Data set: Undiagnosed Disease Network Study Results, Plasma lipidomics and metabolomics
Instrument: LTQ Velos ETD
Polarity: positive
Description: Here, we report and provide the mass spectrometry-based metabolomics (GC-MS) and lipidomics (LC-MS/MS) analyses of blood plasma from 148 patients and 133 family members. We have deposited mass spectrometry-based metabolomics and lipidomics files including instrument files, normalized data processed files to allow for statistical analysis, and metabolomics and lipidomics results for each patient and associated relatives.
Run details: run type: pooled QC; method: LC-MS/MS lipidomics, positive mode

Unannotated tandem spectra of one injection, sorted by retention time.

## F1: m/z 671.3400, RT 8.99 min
++++ [> 70 %]: [615.2747]
+++ [30–70 %]: [370.1857; 614.2706]
++ [10–30 %]: [369.1818; 371.1883; 558.2086; 559.2115]
+ [≤ 10 %]: [181.0261; 283.1079; 284.1135; 313.1195; 314.1237; 315.1252; 557.2057; 613.2618]

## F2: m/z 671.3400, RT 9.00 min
++++ [> 70 %]: [615.3324]
+++ [30–70 %]: [614.3437]
++ [10–30 %]: [575.3943; 593.3491; 639.3724; 653.3956]
+ [≤ 10 %]: [197.0866; 283.2659; 369.1965; 370.2098; 371.2210; 475.3206; 541.3344; 558.3835; 559.2694; 583.3378; 611.3884; 613.5027; 621.3795; 654.5397]

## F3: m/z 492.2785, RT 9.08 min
++++ [> 70 %]: [474.4230]
+++ [30–70 %]: [432.2889; 473.4397; 475.2673]
++ [10–30 %]: [113.1003; 157.1802; 362.2135; 434.3323; 456.7039; 457.3995; 483.3325; 484.0500]
+ [≤ 10 %]: [111.0797; 141.1700; 345.3467; 361.3499; 377.3164; 403.4386; 415.3288; 431.4416; 446.2960; 447.4459]

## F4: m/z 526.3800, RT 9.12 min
++++ [> 70 %]: [184.0733]
+++ [30–70 %]: [104.1068; 185.0770; 526.3768]
++ [10–30 %]: [105.1100; 186.0777; 507.3639; 508.3665]

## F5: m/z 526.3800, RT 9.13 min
++++ [> 70 %]: [507.5119]
+++ [30–70 %]: [184.2293; 508.2711]
++ [10–30 %]: [185.1458]
+ [≤ 10 %]: [186.1732]

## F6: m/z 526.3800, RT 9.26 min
++++ [> 70 %]: [184.0732]
+++ [30–70 %]: [104.1068; 185.0769; 526.3771]
++ [10–30 %]: [105.1100; 186.0776; 508.3666]

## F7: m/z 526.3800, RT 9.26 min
++++ [> 70 %]: [508.4010]
+++ [30–70 %]: [507.4240]
++ [10–30 %]: [184.0458]
+ [≤ 10 %]: [185.0703; 186.1293; 506.4146; 509.3157]

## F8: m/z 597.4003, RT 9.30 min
++++ [> 70 %]: [219.1517]
++ [10–30 %]: [580.3414]
+ [≤ 10 %]: [524.1692; 578.9282; 579.7025]

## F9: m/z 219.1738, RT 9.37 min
++++ [> 70 %]: [201.1815]
+++ [30–70 %]: [177.2094]
++ [10–30 %]: [123.1033; 149.0502; 159.0721; 161.1984; 163.1920; 175.1899; 178.0078; 191.0645; 203.2513]
+ [≤ 10 %]: [84.9966; 107.0331; 125.1014; 137.0401; 145.1387; 158.1868; 160.0471; 183.0939; 192.1555]

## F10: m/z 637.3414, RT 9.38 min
++++ [> 70 %]: [353.1874; 581.2814; 637.3414]
++ [10–30 %]: [165.0310; 297.1248; 525.2196]
+ [≤ 10 %]: [229.0986; 239.0830; 241.0623; 525.1479]

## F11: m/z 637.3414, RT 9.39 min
++++ [> 70 %]: [581.3413]
++ [10–30 %]: [353.2278]
+ [≤ 10 %]: [525.2739]

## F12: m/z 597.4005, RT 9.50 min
++++ [> 70 %]: [123.0415; 219.1743; 565.3848]
+++ [30–70 %]: [137.0576; 181.0835; 195.0988; 237.1099; 318.2155; 319.2230]
++ [10–30 %]: [193.0833; 209.0777; 223.0939; 251.1279; 267.1205; 295.1512; 309.1314; 309.1676; 316.1985; 323.1460; 351.1762; 467.2654; 579.4327]

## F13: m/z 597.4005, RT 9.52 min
++++ [> 70 %]: [579.3444]
+++ [30–70 %]: [219.1557; 580.4556]
++ [10–30 %]: [295.1442; 353.2326; 409.2692; 467.3236; 509.2664; 537.2584; 539.4232; 565.4969]
+ [≤ 10 %]: [237.1312; 293.0132; 309.1013; 365.1653; 395.2630; 411.2382; 423.2373; 425.2967; 437.3625; 497.2921; 523.3395]

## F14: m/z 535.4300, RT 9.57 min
++++ [> 70 %]: [517.4324]
++ [10–30 %]: [375.3632; 467.4274; 485.4478; 499.4485; 503.4563]
+ [≤ 10 %]: [143.0807; 237.1975; 255.2247; 263.2437; 289.2859; 357.3878; 377.3430; 391.3698; 393.3040; 405.2675; 449.4721; 457.4666; 471.5465; 475.3379; 489.4969; 518.1868]

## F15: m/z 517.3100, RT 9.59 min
++++ [> 70 %]: [467.3860; 499.3861]
+++ [30–70 %]: [485.3858]
++ [10–30 %]: [387.2224; 443.3221; 457.2417; 481.3877; 500.2502]
+ [≤ 10 %]: [245.2122; 293.2186; 327.2278; 355.3507; 369.3295; 373.2577; 375.3564; 389.4697; 401.3866; 405.2976; 429.3810; 449.3783; 459.3354; 473.3839]

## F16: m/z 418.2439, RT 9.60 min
++++ [> 70 %]: [401.2995]
++ [10–30 %]: [331.2408; 359.1468; 363.1722; 383.4388; 402.2407]
+ [≤ 10 %]: [127.1519; 151.1671; 181.1400; 275.1654; 293.2963; 303.2749; 305.2997; 307.2892; 319.2661; 321.2215; 345.2286; 357.3892; 361.2267; 373.2808; 375.2211; 384.3188]

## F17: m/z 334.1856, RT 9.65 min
++++ [> 70 %]: [317.1867]
+++ [30–70 %]: [316.2061]
++ [10–30 %]: [97.0239; 109.0746; 111.1006; 115.0609; 123.0702; 149.0938; 157.0675; 167.0648; 169.1227; 171.1557; 215.1469; 274.2437; 288.2736; 299.1567]
+ [≤ 10 %]: [125.1374; 131.0993; 141.1300; 187.1590; 204.0792; 298.2084]

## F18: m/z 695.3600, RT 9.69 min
++++ [> 70 %]: [677.4816]
+++ [30–70 %]: [565.3978; 635.5513; 659.4538]
++ [10–30 %]: [309.1117; 351.2258; 363.3147; 365.2910; 391.0772; 413.2620; 451.3480; 495.3488; 507.3837; 563.2957; 607.4455; 619.2856; 621.1455; 634.7487; 637.4598; 649.3948; 676.3170; 678.4338]

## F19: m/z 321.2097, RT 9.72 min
++++ [> 70 %]: [321.2123]
++ [10–30 %]: [303.2028]
+ [≤ 10 %]: [109.1408; 123.1307; 165.1626; 177.2039; 179.1729; 193.1658; 207.0890; 221.1376; 233.0721; 261.2347; 263.1290; 275.1282; 277.2281; 279.1401; 285.1921; 293.1654; 304.2284]

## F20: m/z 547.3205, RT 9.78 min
++++ [> 70 %]: [529.4193]
+++ [30–70 %]: [487.2603; 530.3840]
++ [10–30 %]: [417.2350; 459.3249; 489.3142; 501.3270; 511.4040; 512.3527; 528.4866]
+ [≤ 10 %]: [269.1457; 289.0622; 309.2777; 341.1810; 361.1734; 415.2981; 433.3042; 447.3071; 471.3595; 488.2704; 503.3018; 510.7648]

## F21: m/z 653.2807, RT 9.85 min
++++ [> 70 %]: [369.1821; 597.2180]
+++ [30–70 %]: [447.1691; 541.1575]
++ [10–30 %]: [181.0260; 329.0968; 409.0634]
+ [≤ 10 %]: [99.0261; 147.1168; 267.1509; 311.1411; 353.0008; 353.1874; 367.2035; 373.1887; 385.1595; 391.1074; 485.0950; 621.3107]

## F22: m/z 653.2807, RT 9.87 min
++++ [> 70 %]: [369.2000]
+++ [30–70 %]: [597.2881]
++ [10–30 %]: [447.2127]
+ [≤ 10 %]: [369.9351; 373.2345; 541.2118; 621.3797]

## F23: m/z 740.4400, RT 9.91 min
++++ [> 70 %]: [369.1817]
+++ [30–70 %]: [184.0732]
++ [10–30 %]: [309.2791; 447.1689]
+ [≤ 10 %]: [115.0758; 122.0813; 133.0858; 181.0271; 597.2765; 620.4913; 621.3098; 653.3343]

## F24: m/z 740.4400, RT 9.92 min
++++ [> 70 %]: [653.3992]
++ [10–30 %]: [369.1777; 652.7571]
+ [≤ 10 %]: [447.1656; 723.4574]

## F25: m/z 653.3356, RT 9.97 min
++++ [> 70 %]: [369.1819]
+++ [30–70 %]: [447.1688]
++ [10–30 %]: [181.0258; 597.2755; 653.3350]
+ [≤ 10 %]: [147.1167; 267.1508; 311.1403; 353.1869; 367.2032; 373.1878; 391.1057; 541.2060; 621.3097]

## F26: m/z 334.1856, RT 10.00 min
++++ [> 70 %]: [316.2333; 317.1787]
+++ [30–70 %]: [97.1286; 101.0949; 171.1348]
++ [10–30 %]: [99.1111; 109.0773; 113.1356; 115.1271; 148.9623; 155.1120; 157.0090; 167.1108; 169.1418; 204.1584; 215.1805; 274.1069; 299.0877]
+ [≤ 10 %]: [111.1497; 123.1603; 131.0613; 139.0917]

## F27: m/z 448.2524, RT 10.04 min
++++ [> 70 %]: [294.3045; 430.4214; 431.2065]
+++ [30–70 %]: [318.2061; 413.0753]
++ [10–30 %]: [97.1129; 99.0548; 111.0420; 113.1086; 115.1064; 123.1256; 141.0865; 157.0734; 169.1377; 289.1602; 290.2075; 371.2467; 388.2972; 403.2766; 429.4126]
+ [≤ 10 %]: [137.1116; 381.2562]

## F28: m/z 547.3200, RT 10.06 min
++++ [> 70 %]: [529.5122]
+++ [30–70 %]: [530.3765]
++ [10–30 %]: [417.3430; 459.3928; 487.3614; 489.3597; 511.5692; 528.7228]
+ [≤ 10 %]: [269.1512; 309.2946; 321.2849; 322.2314; 371.2943; 415.3828; 433.4540; 447.3379; 473.3015; 485.4293; 488.4519; 501.3843; 503.2847; 512.4371]

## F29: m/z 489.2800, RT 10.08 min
++++ [> 70 %]: [471.4350]
+++ [30–70 %]: [472.3593; 480.8582]
++ [10–30 %]: [401.3134; 429.2145; 431.2590; 445.4026; 453.4068]
+ [≤ 10 %]: [175.0673; 255.2433; 283.1604; 319.2586; 357.3019; 359.3241; 385.2820; 389.3908; 433.3947; 443.4040; 444.7393; 454.1819; 457.3063; 461.6960]

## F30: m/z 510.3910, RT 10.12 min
++++ [> 70 %]: [510.3846]
+++ [30–70 %]: [493.3956]
++ [10–30 %]: [104.0548; 492.4293]
+ [≤ 10 %]: [184.0794; 325.1864; 327.3692; 380.2604; 395.3137; 396.2845; 433.3614; 449.4264; 450.3210; 451.4150; 452.3583; 464.3988; 474.5076; 475.2728; 491.3742]

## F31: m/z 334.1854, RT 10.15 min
++++ [> 70 %]: [317.1669]
+++ [30–70 %]: [168.9942; 316.1344]
++ [10–30 %]: [97.0228; 98.9725; 109.1004; 111.0900; 115.0313; 123.1650; 149.1538; 157.0818; 167.1316; 171.1771; 215.1878; 276.2057; 299.2366]
+ [≤ 10 %]: [131.1566; 141.1288; 187.0746; 257.2566; 271.2286; 274.1774]

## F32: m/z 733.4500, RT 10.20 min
++++ [> 70 %]: [716.5149]
+++ [30–70 %]: [603.3438; 635.5225; 673.4471; 715.5159]
++ [10–30 %]: [545.3135; 604.4393; 645.4451; 659.5449; 660.4674; 675.5814; 689.4293; 697.5608; 698.5478]
+ [≤ 10 %]: [403.2917; 433.3583; 547.2704; 601.3979; 633.2767; 674.5038; 687.4456; 688.4657]

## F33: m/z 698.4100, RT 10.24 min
++++ [> 70 %]: [642.3657]
++ [10–30 %]: [452.2237; 508.2750; 681.4970]
+ [≤ 10 %]: [191.1200; 568.4308; 586.3696; 663.2468; 680.5165]

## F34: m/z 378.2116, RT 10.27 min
++++ [> 70 %]: [360.2792; 361.1667]
+++ [30–70 %]: [96.9965; 99.0116; 113.0215; 115.0379; 123.0110; 157.0749; 248.1320; 343.0195]
++ [10–30 %]: [95.1227; 101.1138; 109.1341; 111.0671; 121.1534; 141.0846; 142.1143; 155.1473; 231.1494; 318.2119; 332.3186; 359.3130]

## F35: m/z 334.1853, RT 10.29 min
++++ [> 70 %]: [317.1983]
+++ [30–70 %]: [97.0635; 101.1398; 169.1345; 171.1449; 316.2005]
++ [10–30 %]: [109.1005; 111.0595; 113.0177; 115.0316; 123.0966; 157.0644; 167.1589; 215.2188; 298.2569; 299.1389]
+ [≤ 10 %]: [95.1126; 139.1045; 204.1046; 259.1789; 271.1300; 292.2943]

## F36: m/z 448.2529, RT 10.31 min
++++ [> 70 %]: [294.3514; 431.2545]
+++ [30–70 %]: [429.3903; 430.4273]
++ [10–30 %]: [99.0882; 109.0830; 111.1018; 113.1248; 115.0738; 123.0330; 141.1291; 157.0300; 169.0736; 204.1471; 289.1570; 290.2176; 318.1905; 371.2296; 403.3220; 412.4975; 413.2984; 439.8589]

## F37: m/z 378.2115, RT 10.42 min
++++ [> 70 %]: [360.2782]
+++ [30–70 %]: [97.1241; 115.1401; 123.1332; 157.0291; 248.1059; 361.1682]
++ [10–30 %]: [111.1408; 113.1060; 137.1441; 142.1374; 155.1153; 171.0883; 231.1699; 290.2487; 318.2762; 327.2353; 342.2522; 359.3023]
+ [≤ 10 %]: [109.1333; 127.1288; 153.1549]

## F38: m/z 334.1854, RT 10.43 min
++++ [> 70 %]: [317.2094]
+++ [30–70 %]: [101.0693; 316.2413]
++ [10–30 %]: [97.0982; 109.1206; 111.0337; 113.0601; 125.1419; 141.1110; 149.1184; 157.1719; 167.2007; 169.0081; 171.1191; 204.2010; 299.2598]
+ [≤ 10 %]: [127.1548; 155.1831; 203.1391; 215.1476; 249.0342; 292.1537]

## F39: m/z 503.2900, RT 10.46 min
++++ [> 70 %]: [485.4096]
+++ [30–70 %]: [467.4728; 486.3384]
++ [10–30 %]: [443.2754; 445.2601; 484.4637]
+ [≤ 10 %]: [255.1949; 299.1915; 309.2081; 313.1249; 371.2480; 373.2430; 377.3706; 391.3120; 405.3094; 415.2834; 457.4110; 459.3710; 461.2942; 468.4088; 492.4045; 494.5933]

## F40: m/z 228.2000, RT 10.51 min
++++ [> 70 %]: [193.1681; 211.1609]
+++ [30–70 %]: [175.1605]
++ [10–30 %]: [210.1777]
+ [≤ 10 %]: [97.0711; 109.0784; 129.1602; 155.1284; 169.1553; 170.1025; 192.1953]

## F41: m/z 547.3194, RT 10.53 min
++++ [> 70 %]: [529.5030]
+++ [30–70 %]: [528.5891; 530.3779]
++ [10–30 %]: [417.1815; 487.3013]
+ [≤ 10 %]: [309.3297; 321.1460; 341.2203; 359.3180; 377.0653; 405.3525; 431.4195; 447.3018; 459.4559; 471.4318; 485.4909; 489.3862; 501.6059; 503.5399; 511.4751; 512.4180; 538.3820]

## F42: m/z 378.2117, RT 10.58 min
++++ [> 70 %]: [360.2695; 361.2040]
+++ [30–70 %]: [97.0677; 99.0649; 111.0982; 113.1353; 115.0197; 157.0286; 248.1566]
++ [10–30 %]: [101.1185; 123.0708; 137.0380; 141.1250; 142.0701; 155.1336; 165.0682; 170.9720; 318.1675; 332.1855; 343.2006]
+ [≤ 10 %]: [235.0605; 290.3275]

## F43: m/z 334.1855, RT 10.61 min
++++ [> 70 %]: [317.2162]
+++ [30–70 %]: [316.2485]
++ [10–30 %]: [97.0820; 99.1247; 101.1021; 113.0933; 115.1366; 149.1491; 157.1788; 167.1582; 169.1751; 171.1547; 274.2260; 299.3039]
+ [≤ 10 %]: [109.1469; 141.1537; 155.0799; 204.2243; 215.1687; 257.1933; 264.3089; 298.2031]

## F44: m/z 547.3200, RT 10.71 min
++++ [> 70 %]: [529.4792]
+++ [30–70 %]: [528.5228; 530.3140]
++ [10–30 %]: [417.2951; 487.3321; 511.4502]
+ [≤ 10 %]: [265.2115; 321.2450; 357.2091; 377.2367; 427.2578; 433.3506; 447.3520; 459.3705; 473.3091; 488.5508; 489.3528; 501.3584; 503.5349; 512.2446; 515.3872; 538.5619]

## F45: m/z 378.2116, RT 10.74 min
++++ [> 70 %]: [360.3569; 361.2297]
+++ [30–70 %]: [97.0560; 101.1281; 113.0813; 115.0626; 123.1092; 141.0486; 157.0292]
++ [10–30 %]: [171.1558; 248.1963; 318.0750; 332.3607; 342.3293; 343.3656]
+ [≤ 10 %]: [165.2008; 169.1403; 175.2023; 255.2419; 266.1878; 301.2389; 350.2946]

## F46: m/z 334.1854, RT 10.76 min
++++ [> 70 %]: [317.2502]
+++ [30–70 %]: [316.2345]
++ [10–30 %]: [97.0764; 101.1369; 109.1418; 113.1056; 115.0570; 157.1055; 167.1576; 169.1158; 171.0814; 299.2771]
+ [≤ 10 %]: [111.1073; 123.1318; 149.1876; 198.1877; 204.0947; 215.1767; 238.0051; 252.2714; 264.2621; 292.2267]

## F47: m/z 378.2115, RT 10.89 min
++++ [> 70 %]: [99.0120; 360.2989]
+++ [30–70 %]: [113.1413; 115.0588; 157.0278; 361.1912]
++ [10–30 %]: [85.0514; 120.9943; 123.1057; 131.0261; 137.1358; 141.1476; 142.1721; 231.1485; 248.2352; 290.2939; 301.2177; 318.2547; 343.2643]
+ [≤ 10 %]: [119.0216; 155.1441; 195.1728]

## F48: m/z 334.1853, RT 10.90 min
++++ [> 70 %]: [317.2656]
++ [10–30 %]: [113.1443; 149.1615; 169.1876; 299.3587; 316.3277]
+ [≤ 10 %]: [109.0778; 111.0632; 115.1390; 153.1609; 157.1515; 167.1673; 171.1523; 198.1582; 215.2480; 224.2363; 250.3095; 257.2848; 274.1456; 278.3468; 305.9172; 317.9273]

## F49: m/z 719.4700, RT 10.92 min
++++ [> 70 %]: [184.0731]
+++ [30–70 %]: [191.1429; 192.1462]
+ [≤ 10 %]: [133.0862; 135.0804; 136.0832; 149.0964; 163.1486; 185.0774; 193.1494]

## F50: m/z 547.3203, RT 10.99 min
++++ [> 70 %]: [529.4833]
+++ [30–70 %]: [530.3594]
++ [10–30 %]: [417.3157; 487.3065; 489.3439; 528.5026]
+ [≤ 10 %]: [265.3002; 267.0956; 285.1309; 403.3669; 405.2921; 415.2856; 433.2448; 447.3291; 459.3520; 473.2773; 485.5002; 501.4192; 503.3380; 510.9337; 511.5827; 512.4062]

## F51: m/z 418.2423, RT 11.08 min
++++ [> 70 %]: [401.3309]
+++ [30–70 %]: [402.2395]
++ [10–30 %]: [275.0551; 331.2987; 359.2601; 363.2311; 383.3482]
+ [≤ 10 %]: [123.1513; 127.1608; 195.1102; 289.2393; 305.2034; 342.3175; 345.2507; 361.1992; 373.2919; 375.3881; 377.2878; 384.3146; 391.3165; 400.3580; 410.9978]

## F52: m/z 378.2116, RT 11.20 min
++++ [> 70 %]: [99.0132; 360.2641; 361.2948]
+++ [30–70 %]: [101.1413; 123.1472; 141.1227; 157.1663]
++ [10–30 %]: [109.0928; 113.0692; 165.1676; 171.2197; 248.2366; 262.2365; 290.2731; 318.2069; 320.3350; 332.4013; 343.2281; 369.3756]
+ [≤ 10 %]: [131.1510; 246.2689; 301.6795]

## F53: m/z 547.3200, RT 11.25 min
++++ [> 70 %]: [529.4166]
+++ [30–70 %]: [530.3323]
++ [10–30 %]: [417.2433; 459.3423; 487.2100; 489.3096; 503.4037; 511.5019; 528.4760]
+ [≤ 10 %]: [275.0899; 293.2692; 295.2326; 341.1024; 415.3365; 433.2926; 447.3161; 473.2776; 485.3769; 488.5623; 501.3328; 512.2756; 538.4838]

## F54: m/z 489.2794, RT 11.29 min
++++ [> 70 %]: [471.4037]
+++ [30–70 %]: [433.2960]
++ [10–30 %]: [317.1094; 359.2218; 377.2771; 401.4001; 429.3099; 431.2674; 453.3236; 470.3712; 472.3235; 480.8359]
+ [≤ 10 %]: [255.2024; 283.1119; 299.1334; 329.2957; 335.2798; 415.2598; 427.3831; 443.2824; 445.3087; 454.2480]

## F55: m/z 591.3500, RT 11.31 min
++++ [> 70 %]: [573.5170]
++ [10–30 %]: [461.3393; 531.4344; 533.3643; 555.5285; 572.5148; 574.4486]
+ [≤ 10 %]: [255.1701; 405.2744; 421.3815; 477.2628; 487.4160; 491.2632; 503.3819; 515.4617; 517.2640; 529.5024; 530.6252; 545.5798; 547.5663; 559.4102; 583.0657]

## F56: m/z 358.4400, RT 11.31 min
++++ [> 70 %]: [358.4447]
++ [10–30 %]: [357.4391]
+ [≤ 10 %]: [358.1867; 358.2904; 358.3293; 358.3526; 358.8435]

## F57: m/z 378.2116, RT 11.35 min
++++ [> 70 %]: [360.3073; 361.2273]
+++ [30–70 %]: [97.1127; 99.1339; 115.1486; 157.0855; 248.2337]
++ [10–30 %]: [111.1127; 113.0244; 123.1369; 137.1701; 139.0313; 141.0819; 155.1595; 171.1419; 290.2196; 318.2575; 342.1570; 343.2800; 359.6577]
+ [≤ 10 %]: [278.2920; 327.3447]

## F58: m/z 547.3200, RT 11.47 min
++++ [> 70 %]: [529.5021]
+++ [30–70 %]: [528.6636; 530.3842]
++ [10–30 %]: [417.2838; 487.2189; 489.4085]
+ [≤ 10 %]: [263.0859; 267.1676; 295.2245; 361.3394; 433.3221; 447.2585; 458.7070; 459.4872; 473.3257; 485.4239; 501.2332; 503.4424; 511.4744; 512.3140; 515.4340; 538.7203]

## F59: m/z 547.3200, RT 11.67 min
++++ [> 70 %]: [529.5306]
++ [10–30 %]: [417.1908; 487.2240; 511.6111; 528.5900; 530.3614]
+ [≤ 10 %]: [267.2230; 269.1872; 403.4706; 431.3404; 433.3902; 435.0997; 447.4757; 449.2891; 459.3658; 470.4056; 485.5691; 488.5328; 489.3497; 501.3732; 503.3703; 512.4598]

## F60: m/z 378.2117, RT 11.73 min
++++ [> 70 %]: [360.3154; 361.1964]
+++ [30–70 %]: [97.0514; 99.0601; 113.0476; 115.1440; 157.1271; 248.2099]
++ [10–30 %]: [111.0272; 123.0869; 125.0901; 138.9635; 141.1083; 159.1591; 231.2094; 318.2487; 319.2545; 342.2222; 343.1824]
+ [≤ 10 %]: [142.0963; 289.2261; 320.2331]

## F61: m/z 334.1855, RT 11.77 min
++++ [> 70 %]: [317.1988]
+++ [30–70 %]: [97.1322; 101.0244; 316.1523]
++ [10–30 %]: [99.1104; 109.1392; 111.0987; 113.1101; 115.1204; 123.1336; 149.1096; 155.1525; 157.1842; 166.9462; 169.1246; 171.0934; 215.2102; 274.1944; 299.1113]
+ [≤ 10 %]: [187.2064; 271.2760; 325.3262]

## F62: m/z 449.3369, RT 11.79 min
++++ [> 70 %]: [449.3404]
+++ [30–70 %]: [431.3370]
++ [10–30 %]: [389.2669; 432.2185]
+ [≤ 10 %]: [109.1421; 279.2268; 291.2812; 295.2921; 307.2295; 309.2685; 319.2465; 335.2150; 349.2877; 361.3054; 375.3431; 387.3488; 391.2278; 403.3875; 405.4064; 413.3307; 414.2422; 421.3671]

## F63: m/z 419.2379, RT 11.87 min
++++ [> 70 %]: [401.3498]
++ [10–30 %]: [195.2115; 275.2497; 331.3116; 359.2052; 363.2303; 383.4258; 400.7290; 402.3391]
+ [≤ 10 %]: [123.1094; 177.2010; 247.2552; 289.0363; 293.2981; 307.2741; 321.3846; 345.2700; 357.4362; 361.3379; 373.1581; 375.2765; 377.2023]
